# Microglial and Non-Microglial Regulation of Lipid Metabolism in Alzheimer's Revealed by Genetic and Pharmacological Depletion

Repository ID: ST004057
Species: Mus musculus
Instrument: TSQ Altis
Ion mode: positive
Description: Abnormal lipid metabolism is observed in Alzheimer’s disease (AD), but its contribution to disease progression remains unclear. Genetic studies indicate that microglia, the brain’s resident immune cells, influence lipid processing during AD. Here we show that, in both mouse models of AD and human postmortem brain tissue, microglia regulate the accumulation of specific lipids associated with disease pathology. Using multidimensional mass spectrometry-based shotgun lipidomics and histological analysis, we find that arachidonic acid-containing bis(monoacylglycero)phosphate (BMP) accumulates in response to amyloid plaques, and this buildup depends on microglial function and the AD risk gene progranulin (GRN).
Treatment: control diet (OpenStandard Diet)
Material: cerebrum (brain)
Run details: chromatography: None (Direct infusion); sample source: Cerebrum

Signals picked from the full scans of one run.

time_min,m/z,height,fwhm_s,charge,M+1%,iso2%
0.05,824.6,8.3e5,13,-,-,-
0.07,700.4,1.0e6,4,-,-,-
0.07,586.5,6.1e5,5,-,-,-
0.07,866.4,3.2e5,7,-,-,-
0.07,864.2,2.4e5,17,-,-,-
0.08,985.0,2.2e5,6,-,-,-
0.10,718.7,7.5e5,5,-,-,-
0.10,719.6,6.4e5,10,-,-,-
0.10,677.0,3.1e5,7,-,-,-
0.10,944.2,2.9e5,4,-,-,-
0.10,891.0,2.2e5,10,-,-,-
0.13,828.7,9.2e5,8,-,-,-
0.13,583.4,7.3e5,8,-,-,-
0.13,625.5,5.4e5,9,-,-,-
0.13,980.2,3.2e5,11,-,-,-
0.13,876.7,3.0e5,31,-,-,-
0.13,956.3,2.7e5,8,-,-,-
0.13,928.0,2.6e5,23,-,-,-
0.13,677.8,2.6e5,9,-,-,-
0.13,922.6,2.5e5,17,-,-,-
0.13,906.2,2.4e5,7,-,-,-
0.13,909.3,2.3e5,7,-,-,-
0.15,899.7,8.2e5,5,1,69,-
0.15,903.9,3.3e5,13,-,-,-
0.15,978.0,3.1e5,20,-,-,-
0.15,895.4,2.9e5,10,-,-,-
0.15,929.5,2.8e5,8,-,-,-
0.15,711.2,2.8e5,8,-,-,-
0.15,986.4,2.7e5,16,-,-,-
0.15,991.6,2.6e5,20,-,-,-
0.15,961.6,2.3e5,6,-,-,-
0.17,637.4,6.1e5,4,-,-,-
0.17,954.6,5.1e5,9,-,-,-
0.18,847.6,8.9e5,5,-,-,-
0.18,689.9,3.3e5,10,-,-,-
0.18,627.9,2.4e5,14,-,-,-
0.18,649.1,2.2e5,13,-,-,-
0.20,897.1,3.1e5,10,-,-,-
0.20,975.1,2.4e5,10,-,-,-
0.20,992.0,2.4e5,35,-,-,-
0.20,917.9,2.3e5,8,-,-,-
0.20,901.3,2.3e5,6,-,-,-
0.22,760.6,3.9e6,4,-,-,-
0.22,674.4,1.8e6,7,-,-,-
0.23,901.7,4.6e5,15,-,-,-
0.23,904.7,4.5e5,4,-,-,-
0.23,902.6,4.5e5,13,-,-,-
0.23,577.5,3.5e5,41,-,-,-
0.23,688.0,3.4e5,7,-,-,-
0.23,984.1,2.9e5,43,-,-,-
0.23,918.6,2.7e5,16,-,-,-
0.23,994.1,2.5e5,24,-,-,-
0.25,699.5,3.0e5,309,-,-,-
0.25,685.7,2.5e5,7,-,-,-
0.25,917.0,2.3e5,19,-,-,-
0.25,566.4,2.3e5,34,-,-,-
0.25,972.1,2.3e5,23,-,-,-
0.25,989.8,2.2e5,34,-,-,-
0.25,685.0,2.1e5,13,-,-,-
0.27,687.3,9.0e5,6,-,-,-
0.27,939.8,6.2e5,5,-,-,-
0.27,870.5,2.7e5,22,-,-,-
0.27,939.2,2.7e5,15,-,-,-
0.27,955.7,2.5e5,19,-,-,-
0.27,949.5,2.4e5,29,-,-,-
0.27,974.3,2.3e5,13,-,-,-
0.27,920.3,2.2e5,6,-,-,-
0.28,926.6,3.7e5,8,-,-,-
0.28,998.9,2.7e5,25,-,-,-
0.28,567.1,2.3e5,10,-,-,-
0.28,968.5,2.2e5,14,-,-,-
0.32,930.1,3.5e5,12,-,-,-
0.32,911.3,2.3e5,20,-,-,-
0.33,824.7,2.9e5,10,-,-,-
0.33,866.4,2.2e5,9,-,-,-
0.35,931.7,4.1e5,5,-,-,-
0.35,666.7,2.5e5,30,-,-,-
0.37,686.9,4.7e5,13,-,-,-
0.37,854.4,4.5e5,10,-,-,-
0.37,852.9,4.4e5,26,-,-,-
0.37,961.9,2.9e5,27,-,-,-
0.37,987.0,2.7e5,23,-,-,-
0.37,970.8,2.6e5,21,-,-,-
0.37,996.6,2.3e5,9,-,-,-
0.37,885.1,2.2e5,11,-,-,-
0.37,960.2,2.1e5,23,-,-,-
0.37,950.2,2.1e5,30,-,-,-
0.37,977.5,2.1e5,25,-,-,-
0.38,746.9,5.2e5,13,-,-,-
0.38,597.5,3.3e5,19,-,-,-
0.38,888.3,2.2e5,20,1,79,-
0.40,728.7,4.8e5,6,-,-,-
0.40,947.3,4.3e5,18,1,56,-
0.40,618.4,3.0e5,19,-,-,-
0.40,657.2,2.9e5,6,-,-,-
0.40,593.6,2.4e5,15,-,-,-
0.40,973.4,2.3e5,28,-,-,-
0.42,691.1,2.9e5,9,-,-,-
0.42,671.3,2.7e5,18,-,-,-
0.42,865.9,2.6e5,8,-,-,-
